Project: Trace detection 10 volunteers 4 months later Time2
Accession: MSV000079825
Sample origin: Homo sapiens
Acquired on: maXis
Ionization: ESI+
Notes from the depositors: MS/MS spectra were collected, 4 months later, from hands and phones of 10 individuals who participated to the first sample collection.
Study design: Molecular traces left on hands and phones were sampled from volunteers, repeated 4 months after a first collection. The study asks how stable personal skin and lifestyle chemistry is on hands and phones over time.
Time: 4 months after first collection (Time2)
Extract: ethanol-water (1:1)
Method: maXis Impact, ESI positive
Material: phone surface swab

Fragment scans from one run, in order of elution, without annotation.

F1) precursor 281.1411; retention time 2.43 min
• [84.082] 12.1
• [136.048] 11.0
• [141.089] 11.0
• [143.053] 10.8
• [163.004] 11.0
• [173.067] 10.1
• [175.105] 11.8
• [181.085] 12.0
• [187.066] 11.8
• [197.052] 11.8
• [202.079] 10.5
• [205.132] 10.6
• [210.081] 10.6
• [219.139] 11.5
• [223.109] 10.8
• [250.110] 12.0
• [253.090] 11.0
• [259.064] 11.0
• [263.114] 11.3
• [265.143] 11.3
• [268.064] 12.0
• [281.139] 100.0

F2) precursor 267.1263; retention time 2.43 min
• [98.068] 87.2
• [108.083] 73.2
• [109.061] 81.4
• [111.047] 60.5
• [118.048] 70.9
• [153.094] 60.5
• [156.042] 79.0
• [162.139] 62.8
• [176.104] 61.6
• [177.099] 60.5
• [184.092] 70.9
• [185.095] 72.1
• [191.100] 61.6
• [203.068] 59.3
• [205.118] 68.6
• [211.086] 72.1
• [225.202] 68.6
• [233.119] 73.2
• [248.171] 72.1
• [250.072] 70.9
• [257.079] 100.0
• [259.074] 75.6

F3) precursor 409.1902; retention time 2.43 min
• [79.029] 2.7
• [127.042] 2.5
• [160.211] 3.2
• [164.068] 2.6
• [198.107] 2.7
• [208.050] 3.2
• [209.116] 4.9
• [219.104] 2.6
• [242.049] 2.6
• [251.086] 2.7
• [269.037] 2.5
• [269.981] 2.8
• [274.094] 3.2
• [278.162] 10.7
• [279.169] 3.1
• [291.145] 2.6
• [295.105] 2.6
• [297.115] 3.4
• [327.133] 2.5
• [391.341] 2.8
• [406.673] 4.4
• [409.184] 100.0

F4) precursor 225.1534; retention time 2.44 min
• [85.029] 35.0
• [99.047] 12.8
• [123.117] 100.0
• [141.962] 11.4
• [154.077] 12.2
• [160.993] 12.8
• [165.127] 22.9
• [167.071] 12.1
• [167.107] 11.0
• [171.046] 12.1
• [171.114] 12.1
• [181.091] 11.4
• [189.130] 15.2
• [191.117] 12.1
• [194.097] 12.4
• [201.085] 11.2
• [205.089] 23.4
• [207.098] 21.5
• [207.139] 67.3
• [208.143] 18.4
• [209.158] 11.4
• [225.155] 55.4

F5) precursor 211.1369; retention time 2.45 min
• [95.050] 19.5
• [98.971] 11.6
• [99.044] 37.8
• [99.082] 11.4
• [105.030] 11.6
• [107.047] 12.8
• [123.080] 13.4
• [133.105] 16.5
• [139.115] 12.2
• [149.059] 12.8
• [151.113] 15.0
• [153.092] 32.7
• [167.067] 12.4
• [169.124] 39.6
• [170.059] 13.0
• [174.105] 15.2
• [175.108] 17.3
• [189.057] 15.0
• [190.067] 13.0
• [193.080] 13.4
• [193.122] 23.0
• [211.134] 100.0

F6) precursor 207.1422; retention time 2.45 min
• [97.099] 67.8
• [119.090] 57.5
• [121.101] 79.3
• [123.121] 100.0
• [131.084] 57.5
• [137.972] 63.2
• [139.047] 63.2
• [145.091] 58.6
• [146.051] 59.8
• [151.114] 62.1
• [161.068] 74.7
• [161.124] 71.2
• [183.057] 96.6
• [183.075] 74.7
• [185.009] 60.9
• [187.031] 67.8
• [189.097] 63.2
• [191.067] 65.5
• [195.060] 65.5
• [195.090] 79.3
• [196.090] 75.8
• [199.063] 67.8

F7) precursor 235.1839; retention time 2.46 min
• [86.100] 49.6
• [123.085] 23.8
• [145.055] 38.9
• [155.071] 26.2
• [158.996] 43.3
• [163.063] 23.0
• [164.045] 25.8
• [173.104] 23.0
• [175.118] 23.8
• [176.043] 22.6
• [179.066] 27.8
• [181.091] 22.2
• [194.098] 25.0
• [200.070] 27.0
• [204.047] 22.2
• [212.033] 22.6
• [212.117] 27.0
• [213.077] 25.4
• [217.122] 23.0
• [222.084] 48.8
• [223.088] 26.2
• [235.184] 100.0

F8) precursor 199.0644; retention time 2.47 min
• [84.962] 6.5
• [95.050] 16.1
• [107.010] 6.5
• [123.047] 35.4
• [140.048] 89.9
• [141.050] 12.0
• [153.093] 6.9
• [155.071] 100.0
• [156.073] 11.7
• [159.011] 6.4
• [159.067] 6.6
• [165.102] 7.1
• [167.036] 14.8
• [169.040] 11.1
• [173.084] 15.4
• [176.027] 6.5
• [176.069] 6.9
• [177.085] 7.1
• [181.050] 29.1
• [181.086] 8.7
• [184.038] 9.4
• [194.071] 7.0

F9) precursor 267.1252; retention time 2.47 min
• [98.981] 4.6
• [101.063] 5.3
• [103.948] 4.9
• [106.018] 4.7
• [125.093] 4.8
• [129.053] 5.9
• [161.062] 4.9
• [165.094] 4.7
• [166.085] 4.9
• [179.071] 4.9
• [181.056] 4.7
• [204.112] 5.7
• [207.212] 4.7
• [209.142] 5.4
• [225.077] 4.9
• [231.179] 5.0
• [236.100] 4.9
• [239.065] 5.2
• [249.114] 7.5
• [251.091] 4.8
• [256.068] 5.8
• [267.122] 100.0

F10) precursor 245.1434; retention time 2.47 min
• [81.069] 61.9
• [83.053] 41.1
• [101.059] 38.1
• [131.071] 40.5
• [137.055] 36.9
• [139.076] 66.7
• [143.053] 47.6
• [149.061] 40.5
• [163.115] 58.3
• [167.109] 100.0
• [181.085] 39.3
• [197.121] 75.0
• [202.082] 64.9
• [204.047] 39.3
• [204.078] 39.9
• [209.119] 76.8
• [209.150] 41.1
• [215.016] 45.8
• [221.061] 37.5
• [226.126] 58.3
• [227.128] 51.2
• [227.164] 36.9

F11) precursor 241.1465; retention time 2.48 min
• [99.046] 60.0
• [104.029] 58.2
• [109.063] 90.0
• [115.023] 67.3
• [125.060] 66.4
• [127.114] 68.2
• [128.967] 62.7
• [140.043] 66.4
• [149.101] 100.0
• [153.092] 55.4
• [155.069] 66.4
• [159.062] 56.4
• [161.097] 87.3
• [161.134] 92.7
• [162.103] 59.1
• [167.118] 56.4
• [181.087] 61.8
• [195.063] 58.2
• [202.085] 57.3
• [205.085] 95.4
• [207.141] 85.5
• [241.143] 72.7

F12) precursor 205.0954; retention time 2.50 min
• [85.063] 2.9
• [95.086] 2.4
• [101.025] 3.2
• [101.061] 2.4
• [104.029] 2.8
• [123.081] 2.7
• [139.052] 2.4
• [141.089] 3.2
• [146.066] 3.0
• [147.128] 2.3
• [149.096] 7.8
• [152.054] 3.4
• [161.065] 16.6
• [168.991] 2.8
• [169.043] 2.5
• [175.042] 2.6
• [181.056] 2.7
• [183.077] 18.5
• [191.039] 2.4
• [192.033] 2.6
• [193.080] 2.5
• [205.092] 100.0

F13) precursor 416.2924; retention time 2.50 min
• [89.063] 5.1
• [107.074] 3.0
• [134.089] 3.7
• [136.120] 3.4
• [147.109] 2.8
• [148.117] 3.0
• [164.092] 4.9
• [175.057] 3.0
• [192.126] 3.1
• [193.134] 21.1
• [194.095] 3.1
• [209.084] 3.6
• [210.101] 2.8
• [210.137] 100.0
• [211.265] 2.9
• [221.138] 2.9
• [270.017] 3.2
• [298.162] 3.0
• [358.124] 3.0
• [371.228] 9.2
• [397.114] 3.0
• [401.149] 3.1

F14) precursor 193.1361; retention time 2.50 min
• [110.058] 23.6
• [121.836] 15.7
• [133.065] 20.7
• [137.085] 27.8
• [138.091] 21.3
• [139.093] 20.2
• [149.037] 17.1
• [150.088] 16.5
• [151.031] 14.4
• [152.067] 20.2
• [152.089] 16.5
• [154.034] 15.0
• [161.064] 43.6
• [162.063] 16.8
• [164.094] 100.0
• [165.084] 16.8
• [165.105] 21.5
• [171.075] 15.0
• [175.996] 16.5
• [178.064] 17.1
• [178.125] 14.7
• [193.134] 91.6

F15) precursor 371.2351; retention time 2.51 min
• [89.060] 48.3
• [97.042] 9.1
• [131.080] 8.0
• [133.088] 100.0
• [154.069] 7.9
• [177.113] 43.2
• [178.120] 8.1
• [205.092] 13.8
• [221.139] 26.4
• [237.083] 9.5
• [239.153] 18.2
• [265.161] 8.3
• [309.204] 8.8
• [313.097] 8.2
• [327.203] 9.0
• [330.301] 8.6
• [333.121] 8.6
• [336.171] 8.1
• [353.191] 9.7
• [354.225] 8.0
• [357.104] 8.7
• [369.190] 9.8

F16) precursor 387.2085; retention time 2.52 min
• [89.060] 6.3
• [95.087] 22.1
• [113.061] 7.5
• [119.087] 6.4
• [123.080] 15.0
• [133.086] 21.5
• [135.118] 9.0
• [149.097] 12.7
• [151.148] 7.3
• [161.135] 12.9
• [165.128] 12.4
• [177.116] 9.5
• [181.066] 6.6
• [189.133] 6.8
• [207.138] 100.0
• [208.062] 6.4
• [208.141] 10.2
• [209.154] 11.2
• [225.146] 9.1
• [226.153] 6.4
• [371.227] 49.9
• [385.175] 6.6

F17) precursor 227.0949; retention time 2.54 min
• [99.044] 42.3
• [101.027] 44.9
• [137.131] 41.0
• [145.933] 48.7
• [158.999] 48.7
• [161.981] 41.7
• [162.040] 39.1
• [167.068] 100.0
• [168.076] 40.4
• [176.077] 44.2
• [179.042] 39.7
• [179.065] 50.7
• [181.053] 53.9
• [182.994] 43.6
• [183.031] 39.1
• [184.073] 39.7
• [187.003] 46.2
• [188.039] 40.4
• [196.028] 40.4
• [202.974] 41.0
• [208.064] 41.0
• [209.117] 41.7

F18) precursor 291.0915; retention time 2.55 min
• [98.058] 35.2
• [106.042] 32.4
• [111.117] 38.1
• [123.043] 36.4
• [125.102] 31.8
• [138.929] 34.1
• [139.037] 100.0
• [142.124] 33.0
• [143.103] 33.5
• [149.071] 36.4
• [153.097] 31.8
• [155.125] 41.5
• [165.094] 31.8
• [168.040] 35.8
• [179.069] 35.2
• [182.061] 32.4
• [190.088] 34.7
• [193.144] 43.8
• [207.062] 34.7
• [243.118] 36.4
• [247.062] 44.9
• [253.080] 36.4

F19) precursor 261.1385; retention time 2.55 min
• [86.102] 9.8
• [95.087] 31.1
• [105.072] 14.8
• [123.081] 29.6
• [141.056] 8.8
• [141.093] 12.3
• [151.076] 37.5
• [163.070] 8.8
• [169.085] 17.1
• [173.038] 9.0
• [179.111] 8.8
• [182.126] 9.8
• [187.094] 22.0
• [197.094] 8.8
• [199.060] 10.2
• [231.082] 9.4
• [242.789] 8.8
• [243.124] 100.0
• [243.181] 10.2
• [244.128] 15.9
• [245.144] 17.0
• [254.097] 9.0

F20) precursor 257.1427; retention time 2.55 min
• [88.085] 57.4
• [97.107] 62.3
• [108.087] 50.8
• [137.059] 71.3
• [159.049] 61.5
• [159.101] 49.2
• [163.077] 66.4
• [179.082] 56.5
• [181.118] 78.7
• [182.080] 52.4
• [193.068] 56.5
• [193.089] 53.3
• [205.026] 51.7
• [208.087] 51.7
• [221.119] 50.8
• [225.035] 61.5
• [227.063] 77.1
• [237.092] 100.0
• [238.120] 51.7
• [244.087] 55.8
• [249.116] 51.7
• [250.119] 55.8

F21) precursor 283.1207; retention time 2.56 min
• [123.083] 3.9
• [170.992] 4.1
• [177.090] 6.6
• [183.104] 6.8
• [205.126] 4.5
• [209.084] 3.8
• [224.158] 4.1
• [241.017] 7.2
• [245.117] 4.1
• [249.109] 3.8
• [249.188] 4.3
• [251.084] 5.4
• [259.018] 3.9
• [259.065] 3.7
• [265.097] 4.3
• [265.140] 20.0
• [266.138] 4.7
• [268.079] 4.1
• [277.094] 5.3
• [278.035] 4.3
• [281.136] 4.4
• [283.117] 100.0

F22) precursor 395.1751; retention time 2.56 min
• [153.092] 2.4
• [209.080] 100.0
• [210.083] 12.9
• [210.142] 2.1
• [211.094] 5.1
• [211.144] 4.3
• [393.212] 10.7

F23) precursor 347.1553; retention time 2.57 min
• [121.064] 24.6
• [129.069] 26.6
• [147.047] 34.9
• [149.063] 31.2
• [151.080] 26.1
• [157.066] 26.4
• [163.080] 28.6
• [167.071] 100.0
• [175.076] 44.4
• [181.064] 25.3
• [181.089] 49.7
• [223.072] 27.7
• [237.095] 24.6
• [243.054] 24.6
• [271.097] 25.3
• [283.096] 27.9
• [288.101] 31.9
• [301.107] 60.2
• [303.124] 24.8
• [329.142] 72.3
• [330.139] 29.2
• [347.155] 80.9

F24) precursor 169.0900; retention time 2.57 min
• [93.034] 17.1
• [93.994] 15.9
• [95.088] 25.4
• [97.065] 14.0
• [105.068] 20.7
• [109.066] 14.3
• [111.079] 21.1
• [123.045] 11.9
• [123.080] 100.0
• [124.083] 15.7
• [125.062] 13.5
• [130.013] 15.2
• [134.036] 14.7
• [135.061] 14.7
• [137.038] 14.5
• [141.096] 26.4
• [147.049] 15.9
• [149.056] 14.7
• [151.074] 43.2
• [152.136] 14.3
• [153.100] 12.4
• [157.082] 16.1

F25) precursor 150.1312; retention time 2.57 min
• [89.056] 3.4
• [93.070] 2.6
• [95.087] 3.8
• [103.059] 3.7
• [105.077] 2.3
• [105.964] 2.6
• [107.076] 2.4
• [110.014] 3.2
• [117.979] 2.6
• [123.081] 6.1
• [123.118] 1.2
• [128.026] 2.3
• [132.006] 3.7
• [134.105] 3.1
• [135.079] 2.0
• [135.101] 11.2
• [136.108] 1.2
• [138.049] 3.2
• [141.051] 2.7
• [145.167] 2.1
• [148.151] 3.4
• [150.129] 100.0

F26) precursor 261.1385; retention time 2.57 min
• [98.975] 25.8
• [123.081] 23.9
• [141.094] 26.9
• [146.114] 17.2
• [158.998] 45.7
• [164.042] 15.3
• [165.030] 15.1
• [170.059] 28.5
• [187.096] 21.6
• [200.129] 15.8
• [201.011] 15.1
• [205.077] 19.0
• [209.067] 15.1
• [226.183] 31.5
• [227.075] 28.1
• [233.086] 15.1
• [236.076] 24.8
• [240.154] 16.0
• [243.123] 77.2
• [244.128] 20.7
• [251.089] 100.0
• [261.141] 30.9

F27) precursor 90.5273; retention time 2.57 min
• [79.017] 100.0
• [79.156] 7.6
• [80.381] 10.3
• [81.520] 23.8
• [88.025] 26.0
• [88.523] 33.6
• [90.528] 23.3

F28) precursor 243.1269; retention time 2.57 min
• [100.049] 28.7
• [101.060] 42.2
• [105.067] 24.3
• [107.088] 28.3
• [125.101] 32.3
• [129.066] 24.3
• [133.102] 33.9
• [141.028] 24.3
• [143.105] 59.8
• [144.112] 25.1
• [153.086] 24.7
• [161.139] 28.3
• [167.028] 27.9
• [167.105] 29.1
• [183.078] 25.1
• [185.113] 25.9
• [197.049] 24.7
• [202.051] 25.1
• [207.138] 100.0
• [209.146] 28.7
• [225.149] 43.4
• [231.112] 26.3

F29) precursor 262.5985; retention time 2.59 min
• [119.088] 20.2
• [149.100] 11.3
• [153.090] 12.6
• [158.998] 11.6
• [160.082] 11.6
• [177.003] 20.3
• [185.016] 11.8
• [187.118] 15.1
• [188.063] 12.9
• [191.061] 11.6
• [197.153] 12.1
• [207.143] 11.4
• [225.029] 11.4
• [227.072] 27.6
• [236.079] 19.2
• [242.080] 11.4
• [244.154] 13.8
• [245.110] 11.8
• [251.086] 100.0
• [252.093] 20.3
• [256.068] 11.6
• [260.090] 35.0

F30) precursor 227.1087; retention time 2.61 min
• [98.961] 3.6
• [109.099] 5.5
• [125.062] 4.1
• [143.965] 4.7
• [149.054] 3.5
• [153.092] 3.6
• [159.047] 3.4
• [161.066] 13.6
• [167.073] 5.9
• [169.084] 6.4
• [183.073] 8.0
• [189.046] 8.0
• [194.141] 3.5
• [195.072] 6.7
• [198.152] 3.6
• [203.079] 3.6
• [204.081] 3.9
• [205.095] 17.1
• [206.153] 3.4
• [209.160] 3.5
• [211.098] 5.8
• [227.105] 100.0
